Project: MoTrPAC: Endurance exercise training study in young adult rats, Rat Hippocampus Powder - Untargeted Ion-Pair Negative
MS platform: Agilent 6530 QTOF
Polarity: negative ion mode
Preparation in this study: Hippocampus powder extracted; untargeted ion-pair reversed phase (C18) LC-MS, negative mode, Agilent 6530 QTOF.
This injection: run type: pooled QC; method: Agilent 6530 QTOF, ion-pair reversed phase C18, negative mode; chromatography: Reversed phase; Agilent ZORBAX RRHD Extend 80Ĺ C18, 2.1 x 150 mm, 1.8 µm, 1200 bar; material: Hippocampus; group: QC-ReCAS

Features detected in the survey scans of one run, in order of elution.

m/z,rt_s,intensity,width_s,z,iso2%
741.809,640,1.8e3,8,-,-
996.741,640,1.4e3,8,-,-
316.922,640,1.3e3,11,-,-
656.832,641,1.3e3,16,-,-
911.765,642,1.5e3,13,-,-
525.034,642,9.4e2,4,-,-
976.088,643,9.5e2,8,-,-
806.132,644,3.2e3,7,1,13
891.111,644,1.2e3,6,1,-
828.113,644,9.7e2,8,-,-
505.986,645,8.4e2,24,-,-
527.971,649,9.5e2,8,-,-
417.119,650,2.3e3,8,-,-
497.077,658,9.8e2,5,-,-
911.765,660,1.2e3,4,-,-
412.964,664,1.8e3,5,-,-
598.177,665,1.3e3,6,-,-
387.025,667,8.9e2,11,-,-
535.234,670,8.5e2,5,-,-
401.900,671,1.6e3,12,-,-
84.991,672,2.6e3,7,-,-
112.986,673,3.0e3,11,-,-
443.182,673,2.0e3,9,1,-
241.010,674,1.2e3,8,-,-
379.297,674,1.0e3,6,-,-
377.191,675,1.4e3,11,-,-
128.950,675,9.6e2,8,-,-
445.266,675,8.4e2,8,-,-
395.149,677,1.8e3,33,-,-
226.995,678,1.7e3,8,-,-
1093.157,678,1.4e3,8,-,-
259.001,678,1.2e3,13,-,-
1115.136,678,8.4e2,6,-,-
115.921,679,3.0e3,14,-,-
1071.173,679,1.9e3,8,1,35
602.210,681,2.1e3,9,-,-
1166.696,681,2.0e3,11,-,-
131.945,681,1.6e3,13,-,-
618.205,681,1.5e3,10,1,-
586.215,681,9.6e2,5,-,-
826.786,682,3.3e3,8,-,-
486.876,682,2.5e3,9,-,-
100.934,682,2.0e3,14,-,-
656.831,683,3.4e3,7,-,-
1081.719,683,3.3e3,7,-,-
996.740,683,3.2e3,8,-,-
911.763,683,3.1e3,8,-,-
741.809,683,3.1e3,7,-,-
571.853,683,2.6e3,8,-,-
1038.020,683,1.1e3,7,-,-
766.107,683,8.9e2,7,-,-
953.042,683,8.8e2,10,-,-
401.898,684,2.8e3,7,-,-
585.248,684,1.9e3,6,-,-
231.943,684,1.9e3,5,-,-
321.043,684,1.5e3,5,-,-
549.169,688,9.5e2,7,-,-
808.117,689,2.1e3,7,-,-
830.100,690,1.0e3,5,-,-
399.322,691,2.9e3,7,-,-
402.297,692,2.8e3,8,1,-
339.300,692,2.1e3,7,1,-
882.077,692,1.1e3,7,-,-
967.059,692,9.5e2,9,-,-
231.943,693,2.1e3,5,-,-
797.100,693,1.4e3,5,-,-
369.240,693,1.2e3,8,-,-
919.021,693,1.0e3,11,-,-
99.926,693,8.8e2,26,-,-
1052.035,693,8.5e2,7,-,-
119.035,696,1.0e3,7,-,-
162.999,697,1.1e3,5,-,-
328.199,698,1.3e3,8,-,-
63.993,698,9.8e2,8,-,-
316.921,699,2.4e3,43,-,-
161.914,700,1.5e3,32,-,-
168.990,701,2.8e3,6,-,-
116.928,703,1.7e3,12,-,-
141.017,705,1.1e3,15,-,-
465.228,707,1.5e3,4,-,-
357.313,709,1.9e3,7,-,-
259.000,709,1.8e3,9,-,-
485.335,712,1.4e3,9,-,-
180.990,714,1.2e3,11,-,-
305.023,715,1.3e3,5,-,-
675.021,717,8.4e2,5,-,-
509.192,718,1.4e3,11,-,-
343.261,719,1.5e3,10,-,-
276.991,720,1.0e3,13,-,-
1081.719,722,2.8e3,22,-,-
808.596,724,1.0e3,23,1,31
1166.695,725,1.6e3,35,-,-
357.313,725,1.4e3,8,-,-
826.787,726,2.3e3,37,-,-
432.272,727,3.4e3,8,1,-
868.062,727,1.1e3,16,-,-
1122.995,727,9.2e2,26,-,-
400.325,728,1.2e3,5,-,-
554.005,730,1.2e3,5,-,-
511.017,730,1.1e3,6,-,-
